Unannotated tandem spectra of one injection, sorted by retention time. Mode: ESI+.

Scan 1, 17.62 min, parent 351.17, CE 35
M/Z	139.17	145.11	157.13	158.19	175.16	177.08	201.14	291.18	333.10	334.20
Height	6	11	13	56	90	100	11	10	65	79

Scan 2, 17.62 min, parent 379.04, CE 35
M/Z	310.16	310.99
Height	46	100

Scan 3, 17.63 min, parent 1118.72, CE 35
M/Z	312.99	729.55	833.59	909.78	1101.79
Height	100	95	49	50	39

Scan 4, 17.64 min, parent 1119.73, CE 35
M/Z	324.44	395.25	952.46	1009.81
Height	22	31	100	45

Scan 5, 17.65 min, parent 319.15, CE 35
M/Z	277.20	284.17	301.15	302.14
Height	100	69	16	20

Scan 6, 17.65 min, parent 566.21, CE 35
M/Z	225.20	307.36	395.20	404.46	462.60	481.36	506.32	531.42	538.47	555.48
Height	89	39	36	32	68	51	100	40	41	66

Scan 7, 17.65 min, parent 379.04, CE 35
M/Z	310.10	311.06
Height	41	100

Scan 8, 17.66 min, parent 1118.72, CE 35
M/Z	649.40	845.80
Height	100	30

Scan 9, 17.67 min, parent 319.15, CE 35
M/Z	277.11	284.15	301.19	302.18
Height	100	71	19	17

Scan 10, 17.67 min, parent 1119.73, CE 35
M/Z	608.54	878.31	1047.19	1091.94
Height	41	80	52	100

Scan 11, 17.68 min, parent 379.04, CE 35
M/Z	310.14	311.03
Height	42	100

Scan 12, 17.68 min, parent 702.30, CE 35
M/Z	219.08	237.28	277.15	342.05	423.07	502.91	518.07	664.33	685.36	686.70
Height	100	41	27	31	25	46	31	33	37	28

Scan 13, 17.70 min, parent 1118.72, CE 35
M/Z	396.37	826.79	909.79	910.86	1072.01
Height	19	50	21	38	100

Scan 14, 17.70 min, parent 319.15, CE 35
M/Z	277.15	284.19	301.22	302.17
Height	100	65	16	17

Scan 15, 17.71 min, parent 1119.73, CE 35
M/Z	448.51	963.95	1085.92	1091.50
Height	85	30	83	100

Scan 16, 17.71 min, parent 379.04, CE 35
M/Z	309.99	311.00
Height	30	100

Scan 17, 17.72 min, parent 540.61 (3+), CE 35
M/Z	346.32	347.18	411.15	419.05	473.89	496.06	513.29	522.96	532.42	736.32
Height	34	44	32	27	34	38	37	48	50	100

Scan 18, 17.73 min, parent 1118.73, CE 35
M/Z	365.36	801.22	895.73	938.33	952.41	987.59	1091.59
Height	25	100	62	27	8	50	10

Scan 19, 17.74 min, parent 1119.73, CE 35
M/Z	578.17	725.70	775.85	810.86	972.31	1005.81	1059.76
Height	40	16	27	100	27	27	52

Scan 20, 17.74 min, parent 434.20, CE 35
M/Z	237.14	255.00	398.94	416.09
Height	27	34	100	7

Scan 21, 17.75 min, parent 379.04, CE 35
M/Z	309.96	311.03
Height	32	100

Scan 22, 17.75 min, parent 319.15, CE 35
M/Z	277.13	284.15	301.21	302.13
Height	100	65	17	18

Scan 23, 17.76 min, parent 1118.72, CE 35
M/Z	667.96	877.75	971.92
Height	78	69	100

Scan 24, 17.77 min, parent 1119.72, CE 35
M/Z	478.32	537.48	637.10	796.13	1008.83	1031.57	1041.53	1054.52	1101.09
Height	71	7	23	19	38	100	19	60	11

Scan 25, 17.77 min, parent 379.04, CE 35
M/Z	310.00	311.00
Height	31	100

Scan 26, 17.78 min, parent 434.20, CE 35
M/Z	237.07	255.14	397.60	398.97	402.18	412.51	415.97	416.61
Height	29	27	5	100	7	3	8	5

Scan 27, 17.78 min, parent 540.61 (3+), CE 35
M/Z	277.34	281.45	378.15	408.06	410.12	412.02	505.67	509.37	523.23	736.24
Height	19	23	40	18	18	19	37	33	22	100

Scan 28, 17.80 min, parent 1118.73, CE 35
M/Z	500.07	1101.27
Height	59	100

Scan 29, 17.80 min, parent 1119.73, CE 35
M/Z	799.33	994.78
Height	62	100

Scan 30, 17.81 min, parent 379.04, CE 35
M/Z	309.98	310.99
Height	32	100

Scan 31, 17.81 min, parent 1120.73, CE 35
M/Z	620.49	776.13	778.00	778.71	790.10	877.85	990.08	1007.87	1092.77	1093.90
Height	31	33	73	28	38	25	100	26	32	48

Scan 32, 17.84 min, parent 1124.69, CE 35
M/Z	994.52	995.59	1038.75	1065.64	1066.62	1095.66	1105.66	1106.67
Height	6	7	5	87	100	3	20	25

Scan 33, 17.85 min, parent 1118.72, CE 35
M/Z	716.19	956.59	970.22	1072.21
Height	52	18	100	42

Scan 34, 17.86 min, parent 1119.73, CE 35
M/Z	398.31	683.61	962.78	1075.73	1101.31
Height	52	56	100	22	26

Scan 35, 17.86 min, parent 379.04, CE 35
M/Z	309.91	310.93
Height	31	100

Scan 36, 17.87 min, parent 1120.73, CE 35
M/Z	765.80	777.77	879.29	890.01	912.20	990.22	1007.88	1062.79	1077.94	1093.80
Height	20	32	26	100	28	48	34	37	19	42

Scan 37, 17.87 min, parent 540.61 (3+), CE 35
M/Z	436.39	461.94	491.52	497.70	510.09	523.14	525.83	582.73	736.32	736.95
Height	8	9	47	12	18	7	8	9	100	92

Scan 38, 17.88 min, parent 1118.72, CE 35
M/Z	480.41	729.23
Height	69	100

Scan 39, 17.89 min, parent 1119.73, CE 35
M/Z	569.37	816.18	956.81	1079.02
Height	31	81	100	12

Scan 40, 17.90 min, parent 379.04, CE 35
M/Z	310.01	310.98
Height	29	100

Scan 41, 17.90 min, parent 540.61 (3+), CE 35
M/Z	178.19	347.29	374.39	382.18	407.52	425.26	426.88	469.94	522.35	526.08
Height	22	72	25	33	28	34	24	23	100	25

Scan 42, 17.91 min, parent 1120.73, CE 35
M/Z	778.00	878.15	879.59	889.84	896.94	914.27	990.10	1006.75	1007.92	1093.76
Height	39	26	35	65	20	22	100	43	75	79

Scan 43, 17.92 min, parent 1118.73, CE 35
M/Z	1065.60	1078.12
Height	46	100

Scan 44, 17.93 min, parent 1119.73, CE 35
M/Z	443.70	609.17	722.56	910.92	940.54	988.37	994.20	1069.66	1097.44
Height	43	56	100	40	50	99	19	52	21

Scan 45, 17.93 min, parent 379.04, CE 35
M/Z	310.00	311.00
Height	30	100

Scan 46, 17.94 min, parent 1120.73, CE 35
M/Z	819.67	890.10	897.66	922.36	948.91	987.38	988.82	990.03	1010.64	1075.83
Height	45	45	31	44	67	33	37	100	34	33

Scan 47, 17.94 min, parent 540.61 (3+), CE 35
M/Z	305.23	312.27	396.21	486.59	519.90	522.23	523.23	631.90	736.31	810.38
Height	86	41	49	46	65	42	100	67	39	34

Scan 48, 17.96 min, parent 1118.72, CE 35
M/Z	619.35	821.61	903.43	905.17
Height	30	44	100	14

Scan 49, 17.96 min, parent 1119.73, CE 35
M/Z	1051.53	1060.59	1074.52	1101.58
Height	47	79	100	69

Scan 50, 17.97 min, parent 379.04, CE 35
M/Z	309.93	310.95
Height	29	100

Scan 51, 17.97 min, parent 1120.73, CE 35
M/Z	361.59	708.46	811.61	857.88	878.39	990.17	1007.65	1077.36	1093.64	1102.52
Height	13	17	16	15	28	100	12	16	29	12

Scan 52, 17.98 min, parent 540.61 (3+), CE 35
M/Z	347.03	405.81	424.81	477.36	480.80	493.16	522.18	523.04	653.26	856.23
Height	61	41	49	77	48	40	29	83	100	54

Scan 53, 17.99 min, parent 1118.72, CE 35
M/Z	622.83	791.02	1073.88	1096.14
Height	25	15	94	100

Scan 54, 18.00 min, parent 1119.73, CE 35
M/Z	609.35	882.94	948.52	1084.26
Height	41	100	65	46

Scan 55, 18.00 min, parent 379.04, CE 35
M/Z	310.01	310.99
Height	31	100

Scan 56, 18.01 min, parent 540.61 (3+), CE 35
M/Z	281.39	309.87	394.27	476.05	494.19	506.90	522.92	736.93	964.62	1095.53
Height	24	100	42	68	28	29	60	42	26	29

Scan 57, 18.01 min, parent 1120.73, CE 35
M/Z	778.11	789.99	836.45	863.75	878.05	879.25	889.89	989.97	1010.62	1093.50
Height	40	32	15	10	9	10	86	60	29	100

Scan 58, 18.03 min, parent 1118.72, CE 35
M/Z	903.85	926.84	1028.54	1070.48	1076.39	1086.78	1091.74	1103.63
Height	64	78	94	16	41	100	24	17

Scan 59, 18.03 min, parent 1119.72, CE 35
M/Z	425.44	690.83	985.30	1038.83	1076.61	1089.83	1091.58
Height	20	41	23	50	100	17	13

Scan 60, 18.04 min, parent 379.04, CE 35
M/Z	309.97	310.94
Height	33	100

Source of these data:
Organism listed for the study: Brassica oleracea var. capitata
Acquired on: LTQ-FT (Thermo Fisher Scientific)
Sample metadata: cultivar: YR Seisyun; tissue: leaf; treatment: 6t compost
Study: Effect of compost for cabbage metabolites
Accession: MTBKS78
